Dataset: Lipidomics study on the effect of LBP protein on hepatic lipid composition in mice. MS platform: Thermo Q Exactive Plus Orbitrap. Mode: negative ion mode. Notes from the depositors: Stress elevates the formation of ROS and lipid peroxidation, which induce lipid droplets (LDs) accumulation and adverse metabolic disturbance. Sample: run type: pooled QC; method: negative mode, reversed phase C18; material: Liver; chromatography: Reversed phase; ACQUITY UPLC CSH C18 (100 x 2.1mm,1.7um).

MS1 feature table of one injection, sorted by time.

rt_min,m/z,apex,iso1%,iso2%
16.16,1482.0331,1.0e5,26,-
16.16,900.8029,7.9e4,-,-
16.18,223.0281,9.9e4,-,-
16.21,727.0032,2.9e5,50,-
16.21,901.7307,2.5e5,64,26
16.21,1153.8679,1.5e5,80,-
16.21,740.0114,1.1e5,-,-
16.25,925.7511,2.7e5,62,42
16.25,899.7348,1.8e5,55,-
16.28,1002.8506,3.5e5,68,-
16.30,949.7509,1.8e5,63,-
16.30,1121.9216,1.4e5,71,28
16.32,850.5609,6.9e5,-,-
16.32,1095.9060,2.2e5,70,-
16.32,1178.3705,1.5e5,-,-
16.32,976.8353,1.4e5,-,-
16.32,1176.8601,1.3e5,86,-
16.32,1190.8759,8.9e4,-,-
16.32,223.0280,7.8e4,-,-
16.35,1069.8905,2.3e5,65,27
16.35,701.4943,2.2e5,66,-
16.35,1167.3777,1.1e5,-,-
16.35,387.1145,1.0e5,-,-
16.35,975.7671,8.0e4,84,-
16.37,1403.9949,5.0e5,77,39
16.37,715.0035,8.8e4,-,-
16.37,1004.8608,8.3e4,78,-
16.39,1430.0091,2.9e5,69,31
16.42,851.5643,4.0e5,36,11
16.42,978.8502,1.9e5,69,-
16.42,1456.0235,1.8e5,71,33
16.42,857.6755,1.5e5,-,-
16.42,743.5434,9.7e4,-,-
16.42,1167.8819,9.2e4,89,-
16.44,1155.3790,9.9e4,80,-
16.47,928.8351,5.0e5,63,24
16.47,951.7659,7.9e4,55,-
16.49,954.8506,1.2e6,70,27
16.49,766.5397,8.7e5,48,15
16.49,802.5610,7.6e5,45,-
16.49,830.5923,3.9e5,49,23
16.49,804.5755,3.5e5,53,-
16.49,854.5922,3.4e5,54,22
16.49,827.5646,1.9e5,76,-
16.49,990.8508,1.8e5,-,-
16.49,902.8188,1.8e5,67,-
16.49,878.5925,1.6e5,52,-
16.49,693.6235,1.2e5,-,-
16.49,1083.9058,1.2e5,74,-
16.49,858.6791,8.4e4,-,-
16.49,788.5229,8.0e4,-,-
16.56,901.7512,3.2e5,63,22
16.58,927.7669,2.3e5,72,23
16.61,762.5085,1.0e6,51,-
16.61,850.5610,1.0e6,50,19
16.61,802.5611,8.9e5,46,-
16.61,790.5398,7.6e5,50,23
16.61,826.5613,6.6e5,48,28
16.61,830.5925,5.9e5,53,-
16.61,804.5758,5.3e5,42,13
16.61,854.5924,5.0e5,57,22
16.61,738.5069,4.3e5,55,-
16.61,742.5397,4.0e5,45,19
16.61,692.6202,3.4e5,46,-
16.61,857.6757,3.1e5,48,-
16.61,714.5062,2.9e5,44,22
16.61,878.5922,2.9e5,51,23
16.61,694.6355,2.3e5,44,-
16.61,885.5504,2.2e5,49,-
16.61,859.6906,2.2e5,48,-
16.61,831.6607,1.7e5,53,-
16.61,788.5233,1.7e5,52,-
16.61,666.6052,1.4e5,-,-
16.61,680.6204,9.7e4,-,-
16.61,778.5605,8.4e4,-,-
16.63,1123.9369,3.5e5,77,31
16.65,1097.9216,4.6e5,75,31
16.65,1004.8664,3.7e5,67,30
16.68,916.8348,1.0e5,58,-
16.70,942.8501,2.3e5,62,-
16.77,956.8664,1.4e6,66,24
16.77,1447.9650,3.0e5,86,-
16.77,208.0646,2.7e5,7,-
16.77,377.2728,1.3e5,27,-
16.77,980.8658,1.1e5,75,-
16.77,316.9477,1.1e5,-,-
16.77,361.1632,1.0e5,-,-
16.77,1475.9943,8.2e4,77,91
16.79,904.8348,7.7e5,68,-
16.79,1111.9373,1.8e5,84,-
16.79,299.0987,1.5e5,-,-
16.79,405.3010,9.6e4,27,-
16.86,903.7668,1.5e5,-,-
16.86,929.7826,1.3e5,63,-
16.86,405.2677,8.8e4,-,-
16.93,918.8506,5.1e5,73,21
16.93,1125.9532,3.0e5,86,24
16.93,405.3011,9.2e4,27,-
16.93,257.0514,8.8e4,-,-
16.96,944.8660,3.1e5,60,21
17.03,361.1633,1.3e5,-,-
17.06,958.8818,8.4e5,72,26
17.06,248.9609,2.7e5,-,-
17.06,316.9477,2.1e5,-,-
17.10,405.2678,8.2e4,25,-
17.13,242.1760,1.3e5,-,-
17.20,946.8816,2.4e5,63,20
17.20,829.5790,1.4e5,-,-
17.22,1448.9687,2.5e5,123,-
17.29,878.5921,1.0e6,56,19
17.29,738.5086,9.1e5,43,-
17.29,742.5396,7.5e5,42,19
17.29,714.5085,7.4e5,46,20
17.29,692.6201,6.8e5,55,-
17.29,885.5504,6.0e5,50,-
17.29,778.5612,5.7e5,45,-
17.29,857.6751,5.4e5,49,-
17.29,694.6351,4.7e5,46,-
17.29,788.5233,4.0e5,52,-
17.29,740.5229,3.8e5,43,-
17.29,859.6901,3.8e5,47,-
17.29,1447.9652,3.1e5,-,-
17.29,831.6604,3.0e5,54,-
17.29,666.6047,2.9e5,44,-
17.29,794.5339,2.4e5,-,-
17.29,747.5674,2.4e5,-,-
17.29,800.5458,2.2e5,42,-
17.29,582.5109,2.1e5,41,-
17.29,680.6202,2.0e5,46,-
17.29,870.5482,1.9e5,-,-
17.29,876.5767,1.7e5,54,-
17.29,845.6763,1.6e5,50,-
17.29,690.6050,1.2e5,-,-
17.29,722.5141,1.2e5,-,-
17.29,894.5471,9.2e4,-,-
17.29,750.5455,8.9e4,-,-
17.31,960.8972,4.2e5,58,23
17.62,294.9501,8.1e4,-,-
17.95,582.5107,1.7e5,47,-
17.95,816.5343,1.1e5,-,-
17.98,790.5397,1.1e6,57,15
17.98,878.5922,7.3e5,48,18
17.98,764.5221,6.6e5,37,-
17.98,738.5086,6.5e5,42,-
17.98,742.5394,5.7e5,46,15
17.98,714.5085,5.6e5,40,18
17.98,692.6203,5.3e5,53,-
17.98,885.5507,4.6e5,51,-
17.98,857.6753,4.6e5,47,-
17.98,778.5612,4.5e5,45,-
17.98,694.6353,3.7e5,46,-
17.98,859.6902,3.2e5,38,-
17.98,788.5235,3.1e5,53,-
17.98,740.5229,2.9e5,38,-
17.98,666.6049,2.5e5,36,-
17.98,831.6606,2.0e5,50,-
17.98,794.5332,2.0e5,44,-
17.98,800.5453,2.0e5,-,-
17.98,747.5668,2.0e5,55,-
17.98,747.5184,1.4e5,-,-
17.98,870.5476,1.4e5,51,-
17.98,680.6205,1.3e5,57,-
17.98,876.5768,1.3e5,70,-
17.98,845.6768,1.2e5,-,-
17.98,820.5609,8.7e4,68,-
18.16,804.5750,1.0e6,42,12
18.16,826.5612,1.0e6,50,-
18.16,854.5920,7.7e5,47,-
18.16,830.5923,7.5e5,44,24
18.16,878.5921,3.1e5,59,25
18.16,852.5724,2.6e5,36,-
18.16,778.5606,1.8e5,-,-
18.16,794.5351,1.0e5,-,-
18.23,1326.1875,1.7e5,112,-
18.26,790.5397,1.3e6,50,12
18.26,878.5923,9.2e5,53,-
18.26,692.6202,8.2e5,48,-
18.26,738.5088,6.8e5,50,-
18.26,714.5087,6.2e5,44,20
18.26,778.5609,6.0e5,45,-
18.26,742.5395,5.8e5,44,18
18.26,857.6756,5.2e5,50,-
18.26,694.6354,5.0e5,45,-
18.26,885.5504,4.8e5,49,-
18.26,788.5236,3.7e5,46,-
18.26,666.6052,3.5e5,55,-
18.26,859.6907,3.5e5,46,-
18.26,740.5226,3.2e5,42,-
18.26,582.5109,3.0e5,33,-
18.26,831.6605,2.9e5,-,-
18.26,747.5665,2.7e5,-,-
18.26,800.5453,2.4e5,-,-
18.26,680.6203,2.1e5,45,-
18.26,876.5764,1.8e5,-,-
18.26,816.5356,1.5e5,-,-
18.26,690.6051,1.5e5,-,-
18.26,845.6763,1.4e5,-,-
18.26,870.5471,1.3e5,-,-
18.26,818.5363,1.1e5,-,-
18.26,223.1336,9.7e4,-,-
18.26,610.5419,8.7e4,-,-
18.26,844.5649,8.2e4,-,-
18.26,540.3310,8.0e4,-,-
18.26,820.5632,7.9e4,43,-
18.54,325.2171,8.9e4,26,-
18.65,243.9529,1.5e5,-,-
18.73,345.9088,1.1e5,-,-
18.75,216.0061,7.9e4,-,-
18.84,265.1478,6.7e5,-,-
18.91,207.0658,8.7e4,-,-
18.98,553.8394,1.3e5,-,-
19.01,241.7577,1.2e5,-,-
19.01,266.1513,1.1e5,-,-
19.03,243.7550,8.3e4,-,-
19.06,319.8169,2.5e5,-,-
19.13,263.7721,1.2e5,14,40
19.15,201.8016,4.6e5,-,-
19.15,299.9189,4.4e5,-,-
19.15,321.8139,2.4e5,-,-
19.22,346.8819,1.6e5,-,-
19.24,261.7750,1.2e5,-,-
19.26,221.8420,2.1e5,-,-
19.26,323.8110,8.9e4,-,-
19.31,692.6202,9.8e5,52,-
19.31,790.5401,8.8e5,54,-
19.31,878.5921,8.5e5,54,-
19.31,694.6354,6.0e5,49,-
19.31,738.5087,5.7e5,40,-
19.31,778.5614,5.6e5,-,-
19.31,857.6755,5.3e5,52,-
19.31,742.5393,4.8e5,47,-
19.31,714.5085,4.8e5,47,-
19.31,885.5504,4.3e5,-,-
19.31,666.6051,4.0e5,43,-
19.31,859.6900,3.7e5,-,-
19.31,582.5111,3.3e5,-,-
19.31,831.6611,3.0e5,-,-
19.31,740.5228,2.4e5,-,-
19.31,788.5228,2.4e5,59,-
19.31,680.6202,2.4e5,-,-
19.31,870.5468,1.2e5,-,-
19.31,341.2696,1.1e5,32,-
19.31,309.2070,1.1e5,-,-
19.31,540.3304,9.1e4,-,-
19.31,840.5341,8.2e4,-,-
19.38,492.1091,3.0e5,-,-
19.40,255.8220,9.5e5,-,-
19.40,297.8690,6.9e5,7,95
19.40,259.8158,4.0e5,-,-
19.40,539.7870,8.8e4,-,-
19.47,257.8189,9.9e5,-,-
19.47,311.2016,1.5e5,-,-
19.49,301.8629,2.2e5,-,-
19.49,344.8850,1.7e5,-,-
19.49,495.1086,9.9e4,-,-
19.61,219.8450,3.5e5,-,-
19.61,496.1026,1.1e5,-,-
19.73,207.1386,1.1e5,-,-
19.75,261.8922,1.1e5,-,-
19.75,359.8761,9.5e4,-,-
19.87,494.1058,3.4e5,-,-
19.87,212.8494,1.3e5,-,-
19.87,210.8484,9.3e4,-,-
19.87,399.9271,8.5e4,-,-
20.01,209.8493,9.2e4,-,-
20.15,206.8503,7.9e4,-,-
20.17,212.9105,2.0e5,-,-
20.17,200.8583,1.1e5,-,-
20.32,208.0645,4.9e5,7,5
20.32,357.8785,1.7e5,-,-
20.32,391.8709,9.7e4,25,-
20.34,554.8403,8.0e4,31,-
20.41,367.9064,5.1e5,15,4
20.41,294.9501,2.1e5,13,-
20.43,306.9191,8.6e4,-,-
20.46,204.9399,2.2e5,-,-
20.46,202.9392,1.3e5,-,-
20.46,201.9403,1.1e5,-,-
20.46,203.9405,8.2e4,-,-
20.48,503.8814,2.1e5,20,-
20.48,206.9420,8.6e4,-,-
20.50,387.1144,1.3e5,19,-
20.53,435.8939,2.2e5,-,-
20.53,1124.3768,9.5e4,36,97
20.53,1122.3785,8.2e4,36,-
20.55,571.8693,1.1e5,-,-
20.55,510.8814,9.2e4,-,-
20.57,578.8696,9.4e4,-,-
20.57,639.8570,8.7e4,27,-
20.60,442.8939,7.9e4,-,-
20.62,724.8730,3.2e5,14,5
20.65,316.9477,8.8e5,6,2
20.65,452.9228,7.3e5,8,4
20.65,248.9607,7.2e5,5,-
20.65,384.9353,6.9e5,7,3
20.65,520.9101,6.7e5,10,-
20.65,588.8983,6.3e5,10,5
20.65,656.8857,4.3e5,12,4
20.65,468.8966,1.4e5,-,-
20.69,394.8905,4.9e5,-,-
20.69,206.9721,4.0e5,-,-
20.69,362.8753,3.6e5,24,7
20.69,326.9032,2.2e5,-,-
20.69,462.8782,1.4e5,-,-
20.69,412.8521,1.3e5,-,-
20.72,258.9157,1.4e5,-,-
20.72,530.8657,9.7e4,-,-
20.72,598.8543,7.9e4,-,-
20.74,792.8606,2.5e5,15,-
20.74,860.8483,1.5e5,15,-
20.74,928.8365,8.5e4,-,-
20.79,604.8725,1.6e5,-,-
20.79,536.8841,1.6e5,-,-
20.79,672.8596,1.4e5,-,-
20.79,740.8471,1.2e5,19,-
20.79,808.8348,1.0e5,18,-
20.83,258.9157,1.5e5,-,-
20.93,352.8534,7.6e5,-,-
20.93,215.8681,5.7e5,-,-
20.93,227.8940,5.6e5,-,-
20.93,469.7809,4.1e5,-,-
20.93,217.8651,3.8e5,-,-
20.93,247.9826,2.8e5,-,-
20.93,233.9302,2.5e5,-,-
20.93,366.9054,2.5e5,-,-
20.93,229.9203,2.4e5,-,-
20.93,420.8411,2.3e5,-,-
20.93,231.9177,1.7e5,-,-
20.93,207.9307,1.7e5,-,-
20.93,264.0300,1.4e5,-,-
20.93,205.9878,1.4e5,-,-
20.93,348.8591,1.1e5,-,-
20.93,237.9536,1.0e5,-,-
20.93,223.9016,8.4e4,-,-
20.93,204.9801,8.0e4,-,-
20.95,802.5611,1.1e6,48,-
20.95,826.5612,5.6e5,51,-
20.95,804.5752,5.0e5,42,13
20.95,778.5611,1.0e5,47,-
20.95,540.3307,9.1e4,26,-
20.95,857.6754,9.0e4,64,-
20.97,206.9722,6.2e5,4,-
20.97,692.6203,3.2e5,45,-
20.97,694.6352,1.6e5,47,-
20.97,666.6050,1.4e5,42,-
20.97,224.8031,9.6e4,-,-
21.00,394.8906,3.2e5,-,-
21.02,362.9407,1.0e5,19,-
21.07,850.5609,5.8e5,50,27
21.07,830.5924,5.0e5,50,23
21.07,766.5397,4.9e5,51,13
21.07,854.5921,3.7e5,59,22
21.07,762.5083,3.3e5,52,-
21.07,790.5397,2.0e5,70,-
21.07,878.5925,1.9e5,47,19
21.07,582.5111,1.5e5,-,-
21.07,742.5397,1.2e5,46,-
21.07,738.5087,1.2e5,-,-
21.07,714.5085,8.9e4,-,-
21.07,829.5794,8.1e4,-,-
21.56,249.9778,1.8e5,-,-
21.56,235.9258,1.6e5,-,-
22.13,826.5615,1.4e6,52,-
22.13,850.5612,1.1e6,52,-
22.13,830.5924,7.7e5,46,20
22.13,854.5922,6.5e5,50,17
22.13,540.3307,5.1e5,29,-
22.13,766.5401,4.0e5,49,-
22.13,790.5400,3.9e5,52,-
22.13,762.5084,3.9e5,44,29
22.13,878.5922,2.9e5,55,-
22.13,390.8705,2.2e5,27,-
22.13,568.3627,2.0e5,-,-
22.13,480.3095,1.9e5,-,-
22.13,582.5109,1.8e5,-,-
22.13,208.0646,1.7e5,-,-
22.13,778.5616,1.7e5,-,-
22.13,742.5403,1.6e5,42,-
22.13,692.6204,1.6e5,44,-
22.13,367.9064,1.5e5,-,-
22.13,738.5085,1.3e5,-,-
22.13,564.3311,1.2e5,-,-
22.13,452.2782,1.2e5,-,-
22.13,800.5454,1.1e5,-,-
22.13,885.5505,1.1e5,-,-
22.13,709.6112,9.3e4,52,-
22.13,714.5091,9.0e4,-,-
22.13,857.6757,8.7e4,-,-
22.13,694.6346,8.7e4,44,-
22.13,666.6052,8.6e4,45,-
23.05,802.5613,1.0e6,49,-
23.05,826.5612,5.8e5,50,-
23.05,850.5609,4.9e5,52,-
23.05,830.5922,3.3e5,44,20
23.05,854.5921,2.6e5,47,-
23.05,540.3308,2.5e5,24,-
23.05,790.5394,1.7e5,53,-
23.05,762.5078,1.7e5,50,-
23.05,766.5397,1.7e5,51,-
23.05,878.5920,1.2e5,56,-
